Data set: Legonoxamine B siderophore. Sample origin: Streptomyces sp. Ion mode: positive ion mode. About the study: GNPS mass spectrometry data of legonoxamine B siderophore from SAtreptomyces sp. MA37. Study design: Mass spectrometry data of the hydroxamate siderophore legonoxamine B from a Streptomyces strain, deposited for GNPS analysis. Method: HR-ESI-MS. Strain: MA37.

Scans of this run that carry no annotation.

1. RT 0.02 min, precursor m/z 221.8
221.8: 1.00
202.3: 0.55
196.8: 0.35
202.4: 0.16
73.6: 0.12
196.9: 0.11
196.7: 0.11
87.5: 0.09
83.0: 0.06
184.3: 0.05
201.9: 0.03
71.5: 0.03
89.9: 0.03
204.6: 0.03
60.9: 0.02
65.1: 0.02

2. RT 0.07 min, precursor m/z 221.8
221.8: 1.00
202.3: 0.56
196.8: 0.33
73.6: 0.16
196.7: 0.11
196.9: 0.09
87.5: 0.09
83.0: 0.07
87.5: 0.05
89.9: 0.04
184.3: 0.04
222.0: 0.03
53.4: 0.02
66.0: 0.02
78.3: 0.02

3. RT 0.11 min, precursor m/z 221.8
221.8: 1.00
202.3: 0.57
196.8: 0.35
196.7: 0.13
73.6: 0.12
196.9: 0.10
87.5: 0.10
83.0: 0.07
87.4: 0.06
184.3: 0.03
90.3: 0.03
74.6: 0.03
53.4: 0.03
128.0: 0.03
89.9: 0.02
210.0: 0.02

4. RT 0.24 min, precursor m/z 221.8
221.8: 1.00
202.3: 0.55
196.8: 0.33
202.2: 0.17
202.4: 0.16
73.6: 0.11
196.7: 0.11
87.5: 0.10
196.9: 0.09
196.7: 0.07
73.6: 0.06
83.0: 0.06
87.5: 0.05
87.4: 0.04
196.8: 0.04
196.8: 0.03
196.8: 0.03
73.6: 0.03
90.3: 0.03
196.9: 0.03
77.6: 0.03
87.9: 0.03
90.8: 0.03
202.6: 0.03
184.3: 0.02
76.1: 0.02

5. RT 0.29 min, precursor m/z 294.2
221.8: 1.00
202.3: 0.58
294.2: 0.45
196.8: 0.35
202.4: 0.16
202.2: 0.15
73.6: 0.14
196.7: 0.12
196.9: 0.10
87.5: 0.08
73.6: 0.07
196.7: 0.07
196.8: 0.06
83.0: 0.06
87.4: 0.06
294.3: 0.05
87.5: 0.05
294.2: 0.04

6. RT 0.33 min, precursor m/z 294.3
221.8: 1.00
202.3: 0.56
294.3: 0.46
196.8: 0.32
202.2: 0.16
202.4: 0.16
294.3: 0.13
196.7: 0.12
196.9: 0.11
87.5: 0.10
294.2: 0.10
83.0: 0.06
196.7: 0.06
294.2: 0.06
87.5: 0.05
196.8: 0.05
87.4: 0.05
196.8: 0.05
73.6: 0.04

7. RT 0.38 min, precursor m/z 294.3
221.8: 1.00
202.3: 0.57
294.3: 0.48
196.8: 0.35
202.2: 0.17
202.4: 0.15
73.6: 0.15
196.9: 0.11
87.5: 0.10
196.7: 0.09
83.0: 0.08
196.7: 0.07
294.3: 0.05
87.4: 0.05
221.8: 0.05
89.9: 0.05

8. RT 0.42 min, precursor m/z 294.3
221.8: 1.00
202.3: 0.60
294.3: 0.47
196.8: 0.33
202.2: 0.15
73.6: 0.13
196.9: 0.10
196.7: 0.10
87.5: 0.09
83.0: 0.07
87.5: 0.04

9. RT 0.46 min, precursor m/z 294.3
221.8: 1.00
202.3: 0.57
294.3: 0.48
196.8: 0.32
73.6: 0.15
202.2: 0.15
196.7: 0.11
196.9: 0.11
87.5: 0.09
83.0: 0.06
87.4: 0.05
89.9: 0.04

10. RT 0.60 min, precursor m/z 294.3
221.8: 1.00
202.3: 0.58
294.3: 0.48
196.8: 0.33
73.6: 0.13
196.7: 0.11
196.9: 0.11
87.5: 0.09
83.0: 0.06
87.4: 0.05
87.5: 0.04

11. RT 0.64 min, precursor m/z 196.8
196.8: 1.00
55.5: 0.46
73.6: 0.34
196.7: 0.33
196.9: 0.31
87.5: 0.27
83.0: 0.18
57.1: 0.07
132.3: 0.07
171.2: 0.07
152.4: 0.06
61.0: 0.06
65.9: 0.06
111.9: 0.06
54.9: 0.05

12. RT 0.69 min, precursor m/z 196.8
196.8: 1.00
55.5: 0.48
196.9: 0.32
73.6: 0.31
196.7: 0.31
87.5: 0.29
83.0: 0.18
87.5: 0.15
184.2: 0.10
177.9: 0.09
141.1: 0.08
64.2: 0.07
141.4: 0.07
128.9: 0.07
142.8: 0.07
154.4: 0.07
78.9: 0.06

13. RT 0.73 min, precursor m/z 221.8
221.8: 1.00
202.3: 0.58
196.8: 0.35
202.4: 0.16
202.2: 0.15
196.7: 0.12
73.6: 0.11
196.9: 0.10
73.6: 0.10
87.5: 0.09
83.0: 0.07
196.7: 0.07
87.5: 0.05
196.8: 0.04
196.8: 0.04
87.4: 0.04
73.6: 0.04
89.9: 0.04
183.8: 0.03
109.4: 0.03
73.6: 0.02
196.7: 0.02
196.8: 0.02
201.9: 0.02

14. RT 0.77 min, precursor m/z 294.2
221.8: 1.00
202.3: 0.57
294.3: 0.45
196.8: 0.35
202.2: 0.15
202.4: 0.14
196.9: 0.11
196.7: 0.11
87.5: 0.10
196.7: 0.06
83.0: 0.06
196.8: 0.05
87.5: 0.05
294.3: 0.05
294.2: 0.04
87.4: 0.04

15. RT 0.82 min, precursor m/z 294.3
221.8: 1.00
202.3: 0.58
294.3: 0.43
196.8: 0.35
202.4: 0.16
202.2: 0.16
196.9: 0.11
196.7: 0.10
87.5: 0.10
196.7: 0.08
221.9: 0.08
83.0: 0.06
87.4: 0.06
87.5: 0.05

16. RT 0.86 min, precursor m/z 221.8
221.8: 1.00
202.3: 0.56
196.8: 0.35
73.6: 0.15
196.7: 0.11
196.9: 0.11
87.5: 0.10
83.0: 0.06
184.3: 0.04
90.2: 0.03
169.8: 0.03
90.3: 0.02
66.1: 0.02
183.8: 0.02
103.0: 0.02
214.6: 0.02

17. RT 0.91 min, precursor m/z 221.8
221.8: 1.00
202.3: 0.57
196.8: 0.35
202.2: 0.18
202.4: 0.15
73.6: 0.15
196.7: 0.10
196.9: 0.10
87.5: 0.09
83.0: 0.08
196.7: 0.07
87.5: 0.05
221.9: 0.05
221.8: 0.05
196.8: 0.04
89.9: 0.04
87.4: 0.04
196.9: 0.03
202.1: 0.02
196.6: 0.02
132.0: 0.02
151.2: 0.02
85.8: 0.02
69.0: 0.02
114.0: 0.02
150.2: 0.02

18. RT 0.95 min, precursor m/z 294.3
221.8: 1.00
202.3: 0.57
294.3: 0.46
196.8: 0.33
202.4: 0.16
202.2: 0.15
73.6: 0.12
196.9: 0.12
196.7: 0.10
87.5: 0.09
196.7: 0.08
83.0: 0.05
87.5: 0.05

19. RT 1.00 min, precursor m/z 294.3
221.8: 1.00
202.3: 0.58
294.3: 0.51
196.8: 0.32
73.6: 0.16
196.9: 0.10
196.7: 0.10
87.5: 0.10
83.0: 0.06

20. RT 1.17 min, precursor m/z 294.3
221.8: 1.00
202.3: 0.57
294.3: 0.48
196.8: 0.34
202.4: 0.16
202.2: 0.16
73.6: 0.15
196.7: 0.10
196.9: 0.10
87.5: 0.10
294.3: 0.09
73.6: 0.06
196.7: 0.06
87.5: 0.06
83.0: 0.05
87.4: 0.04

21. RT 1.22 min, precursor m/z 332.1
221.8: 1.00
202.3: 0.58
294.3: 0.49
196.8: 0.34
332.1: 0.18
202.4: 0.15
196.9: 0.11
196.7: 0.10
87.5: 0.09
83.0: 0.07

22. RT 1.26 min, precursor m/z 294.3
221.8: 1.00
202.3: 0.57
294.3: 0.49
196.8: 0.35
202.2: 0.16
73.6: 0.15
202.4: 0.15
196.9: 0.12
196.7: 0.10
87.5: 0.10
83.0: 0.07
87.4: 0.06
196.7: 0.05
294.3: 0.05
87.5: 0.04
73.6: 0.04

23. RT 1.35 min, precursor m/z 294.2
221.8: 1.00
202.3: 0.57
294.3: 0.48
196.8: 0.33
73.6: 0.17
202.4: 0.16
202.2: 0.15
87.5: 0.11
196.9: 0.11
196.7: 0.10
196.7: 0.08
83.0: 0.06
196.8: 0.05
87.5: 0.05
87.4: 0.04
196.8: 0.04
221.8: 0.04

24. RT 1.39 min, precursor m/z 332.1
221.8: 1.00
202.3: 0.57
294.3: 0.44
196.8: 0.34
332.1: 0.16
202.2: 0.14
196.7: 0.11
87.5: 0.10
196.9: 0.09
83.0: 0.05
221.9: 0.04

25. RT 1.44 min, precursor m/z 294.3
221.8: 1.00
202.3: 0.57
294.3: 0.47
196.8: 0.35
202.2: 0.16
202.4: 0.15
73.6: 0.13
87.5: 0.11
196.9: 0.11
196.7: 0.10
87.4: 0.06
83.0: 0.05

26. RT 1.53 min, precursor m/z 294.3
221.8: 1.00
202.3: 0.57
294.3: 0.44
196.8: 0.35
202.2: 0.15
202.4: 0.14
73.6: 0.13
196.9: 0.11
87.5: 0.11
196.7: 0.10
294.2: 0.06
87.4: 0.06
87.5: 0.05
83.0: 0.05
196.7: 0.04

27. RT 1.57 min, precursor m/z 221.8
221.8: 1.00
202.3: 0.56
196.8: 0.34
73.6: 0.15
196.7: 0.11
196.9: 0.11
87.5: 0.09
83.0: 0.05
87.4: 0.05
184.2: 0.04
89.9: 0.03
207.3: 0.03
90.3: 0.03
184.0: 0.02

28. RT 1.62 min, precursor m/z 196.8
196.8: 1.00
55.5: 0.44
73.6: 0.37
196.9: 0.33
196.7: 0.32
87.5: 0.29
196.7: 0.18
73.6: 0.17
83.0: 0.16
87.4: 0.14
87.5: 0.13
196.8: 0.12
184.3: 0.11
196.7: 0.09
73.6: 0.08
183.6: 0.08
53.4: 0.08
138.3: 0.08
104.2: 0.08
87.4: 0.08
125.1: 0.07
127.0: 0.07
99.1: 0.07
71.0: 0.07
146.1: 0.07
184.2: 0.06
50.0: 0.05

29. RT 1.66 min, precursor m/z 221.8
221.8: 1.00
202.3: 0.59
196.8: 0.35
73.6: 0.13
196.7: 0.10
87.5: 0.10
196.9: 0.09
83.0: 0.06
89.9: 0.04
184.3: 0.04
81.5: 0.03
66.7: 0.02

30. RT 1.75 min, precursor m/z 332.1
221.8: 1.00
202.3: 0.57
294.3: 0.47
196.8: 0.33
332.1: 0.17
202.2: 0.16
196.7: 0.11
87.5: 0.09
83.0: 0.06
184.2: 0.05
87.4: 0.04
